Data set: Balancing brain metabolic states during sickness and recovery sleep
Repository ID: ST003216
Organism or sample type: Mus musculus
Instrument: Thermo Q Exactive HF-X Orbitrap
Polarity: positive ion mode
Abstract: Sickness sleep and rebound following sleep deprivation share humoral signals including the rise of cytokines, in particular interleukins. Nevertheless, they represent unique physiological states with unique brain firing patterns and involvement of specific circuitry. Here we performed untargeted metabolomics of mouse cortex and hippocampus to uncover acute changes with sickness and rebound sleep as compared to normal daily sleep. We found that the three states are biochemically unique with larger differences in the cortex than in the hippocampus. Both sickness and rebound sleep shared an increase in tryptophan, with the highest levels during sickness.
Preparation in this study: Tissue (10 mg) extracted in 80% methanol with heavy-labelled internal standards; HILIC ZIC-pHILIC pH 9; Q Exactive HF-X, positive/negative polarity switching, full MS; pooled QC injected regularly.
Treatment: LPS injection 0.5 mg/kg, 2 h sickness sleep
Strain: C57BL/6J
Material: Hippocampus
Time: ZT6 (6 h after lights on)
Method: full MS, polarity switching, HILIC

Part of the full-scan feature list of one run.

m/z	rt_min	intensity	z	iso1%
279.1182	7.80	5.2e5	-	-
87.0440	7.80	4.2e5	-	-
160.1163	7.80	3.5e5	-	-
212.0893	7.82	1.1e6	-	-
344.0905	7.82	5.5e5	-	-
94.0651	7.82	4.8e5	-	-
192.1041	7.82	3.6e5	-	-
130.1589	7.83	2.8e6	-	-
166.0532	7.83	1.8e6	-	-
172.0669	7.85	5.3e6	-	-
144.1019	7.85	5.9e5	-	-
156.0746	7.87	3.9e5	-	-
234.0768	7.89	3.0e6	1	9
391.9597	7.89	3.2e5	-	-
90.0913	7.91	1.7e6	-	-
194.1174	7.91	1.0e6	-	-
148.0967	7.91	9.2e5	-	-
220.1904	7.91	6.6e5	-	-
313.9827	7.91	3.2e5	-	-
122.0842	7.93	1.3e6	-	-
204.1229	7.93	7.4e5	-	-
268.1035	7.93	7.3e5	-	-
262.1282	7.93	6.4e5	-	-
101.0709	7.93	5.6e5	-	-
137.0457	7.93	5.4e5	-	-
217.1544	7.95	9.4e5	-	-
205.0681	7.97	3.0e6	1	6
183.0862	7.97	1.6e6	-	-
200.1126	7.97	4.3e5	-	-
129.0545	7.97	3.9e5	-	-
111.0440	7.97	3.3e5	-	-
246.1445	7.99	7.7e5	-	-
378.1499	7.99	4.3e5	-	-
165.0756	7.99	2.8e5	-	-
282.1192	8.00	6.6e6	1	10
125.0709	8.00	2.6e6	-	-
423.1822	8.00	1.0e6	-	-
150.0774	8.00	6.7e5	-	-
158.0811	8.00	3.1e5	-	-
277.0889	8.02	4.5e5	-	-
272.1335	8.02	4.3e5	-	-
70.0651	8.02	2.9e5	-	-
248.1125	8.04	1.4e6	1	14
358.1702	8.04	3.9e5	-	-
180.0865	8.06	7.2e5	-	-
413.1759	8.08	3.0e6	1	17
348.0686	8.08	1.6e6	1	12
256.0812	8.08	9.5e5	-	-
543.1821	8.08	7.7e5	1	22
350.1010	8.08	7.5e5	1	15
112.0756	8.08	3.8e5	-	-
122.0841	8.10	1.9e6	-	-
641.2001	8.10	1.1e6	1	25
204.1230	8.10	7.1e5	-	-
268.1036	8.10	6.8e5	-	-
98.0712	8.10	6.6e5	-	-
197.0443	8.10	6.6e5	-	-
163.1156	8.10	5.8e5	-	-
447.1156	8.10	5.3e5	-	-
112.0868	8.10	5.2e5	-	-
102.0661	8.10	5.2e5	-	-
137.0457	8.10	4.7e5	-	-
168.0687	8.10	4.4e5	-	-
196.0603	8.10	4.1e5	-	-
232.0813	8.10	2.9e5	-	-
104.0790	8.10	2.9e5	-	-
322.1062	8.12	2.6e6	1	11
121.0283	8.12	1.1e6	-	-
212.0718	8.12	6.2e5	-	-
214.0706	8.12	4.5e5	-	-
151.0389	8.12	4.2e5	-	-
395.1654	8.12	3.5e5	-	-
250.0918	8.12	3.4e5	-	-
356.0905	8.12	3.4e5	-	-
314.0841	8.14	1.4e6	1	13
132.0655	8.14	5.9e5	-	-
203.0548	8.14	4.3e5	-	-
414.0863	8.14	3.2e5	-	-
212.0889	8.16	1.0e6	-	-
86.0599	8.17	1.6e6	-	-
176.1280	8.17	4.5e5	-	-
349.1171	8.19	6.2e6	1	12
210.0608	8.19	2.4e6	-	-
148.0603	8.19	5.1e5	-	-
88.0756	8.21	6.6e6	-	-
176.0916	8.23	1.5e6	1	6
362.1009	8.23	7.9e5	-	-
124.0869	8.25	4.4e6	-	-
385.1282	8.25	4.4e6	1	13
239.1387	8.25	3.7e6	-	-
308.0905	8.25	3.2e6	-	-
174.0396	8.25	1.2e6	-	-
146.9802	8.25	6.3e5	-	-
384.1493	8.25	3.1e5	-	-
132.1018	8.27	4.6e6	1	5
263.0734	8.27	4.4e6	1	8
125.0710	8.27	2.6e6	-	-
118.1225	8.27	2.4e6	1	6
144.9821	8.27	1.5e6	-	-
105.0739	8.27	1.5e6	-	-
90.0549	8.27	1.1e6	-	-
250.0506	8.27	9.1e5	-	-
346.1062	8.27	5.6e5	1	19
279.0472	8.27	4.5e5	-	-
205.0705	8.27	3.6e5	-	-
106.0862	8.27	3.0e5	-	-
192.0501	8.29	5.8e6	1	6
125.0759	8.29	4.5e6	-	-
177.0392	8.29	1.8e6	-	-
212.0901	8.29	1.1e6	-	-
97.0284	8.29	1.1e6	-	-
169.0494	8.29	9.0e5	-	-
203.0548	8.29	6.7e5	-	-
240.1075	8.29	4.8e5	-	-
104.0621	8.29	3.4e5	-	-
127.0389	8.29	3.1e5	-	-
344.1545	8.29	2.9e5	-	-
123.0439	8.29	2.9e5	-	-
364.1166	8.31	2.6e6	-	-
176.9711	8.31	2.3e6	-	-
134.0811	8.31	2.0e6	1	6
187.0599	8.31	1.3e6	-	-
223.0810	8.31	1.1e6	-	-
193.9977	8.31	8.5e5	-	-
198.9530	8.31	4.9e5	-	-
120.0625	8.31	4.3e5	-	-
120.0748	8.31	3.4e5	-	-
263.0021	8.31	3.3e5	-	-
124.0869	8.32	4.5e6	-	-
290.1341	8.32	1.2e6	1	16
120.0547	8.32	9.5e5	-	-
233.1494	8.32	5.5e5	-	-
302.9945	8.32	2.8e5	-	-
574.0937	8.34	1.6e6	1	16
168.0767	8.34	9.3e5	-	-
166.0861	8.34	6.4e5	-	-
298.0391	8.34	6.1e5	-	-
199.0211	8.34	4.6e5	-	-
284.0794	8.34	3.1e5	-	-
265.0849	8.36	3.6e6	1	10
360.1493	8.36	1.4e6	-	-
214.0989	8.36	1.2e6	-	-
213.0947	8.36	1.0e6	-	-
383.0385	8.36	4.8e5	-	-
479.1183	8.36	3.3e5	-	-
252.1438	8.36	2.9e5	-	-
95.0127	8.38	9.6e5	-	-
361.0566	8.38	9.5e5	-	-
480.1149	8.38	7.8e5	-	-
304.0830	8.38	5.5e5	-	-
124.0787	8.38	5.4e5	-	-
309.0939	8.38	5.1e5	-	-
161.0919	8.38	3.0e5	-	-
107.0653	8.40	4.7e6	-	-
78.0671	8.40	2.2e6	-	-
245.0799	8.40	2.1e6	-	-
148.0038	8.40	2.0e6	-	-
296.0971	8.40	1.9e6	1	12
124.0726	8.40	1.8e6	-	-
194.0658	8.40	1.7e6	-	-
320.0905	8.40	5.5e5	-	-
203.1388	8.40	5.0e5	-	-
365.1201	8.40	4.4e5	-	-
301.1077	8.40	3.6e5	-	-
304.1498	8.40	3.1e5	-	-
83.0603	8.42	1.1e6	-	-
276.1914	8.42	8.8e5	-	-
141.0181	8.42	8.1e5	-	-
773.0756	8.42	8.1e5	-	-
523.0470	8.42	7.2e5	-	-
446.1187	8.42	6.9e5	-	-
495.1086	8.42	6.9e5	-	-
212.1027	8.42	6.5e5	-	-
620.1232	8.42	5.5e5	-	-
129.0181	8.42	4.6e5	-	-
398.0328	8.42	4.3e5	-	-
250.0904	8.42	3.8e5	-	-
127.0801	8.42	2.8e5	-	-
170.0923	8.44	5.2e6	-	-
241.1292	8.44	3.3e6	-	-
128.0259	8.44	9.8e5	-	-
810.1316	8.44	6.2e5	-	-
109.0760	8.44	3.3e5	-	-
351.1577	8.44	2.9e5	-	-
552.0823	8.45	7.1e5	-	-
247.1284	8.45	4.7e5	-	-
157.1222	8.45	4.1e5	-	-
250.0853	8.45	3.8e5	-	-
129.1272	8.45	2.9e5	-	-
170.0575	8.47	5.8e6	-	-
191.1025	8.47	5.2e6	1	10
538.1618	8.47	3.1e5	-	-
442.1272	8.49	2.0e6	-	-
130.1589	8.49	1.2e6	-	-
689.0876	8.49	9.1e5	-	-
282.0986	8.49	6.5e5	-	-
171.0956	8.49	4.5e5	-	-
86.0962	8.51	1.4e6	-	-
698.0984	8.51	6.7e5	-	-
116.1433	8.51	4.5e5	-	-
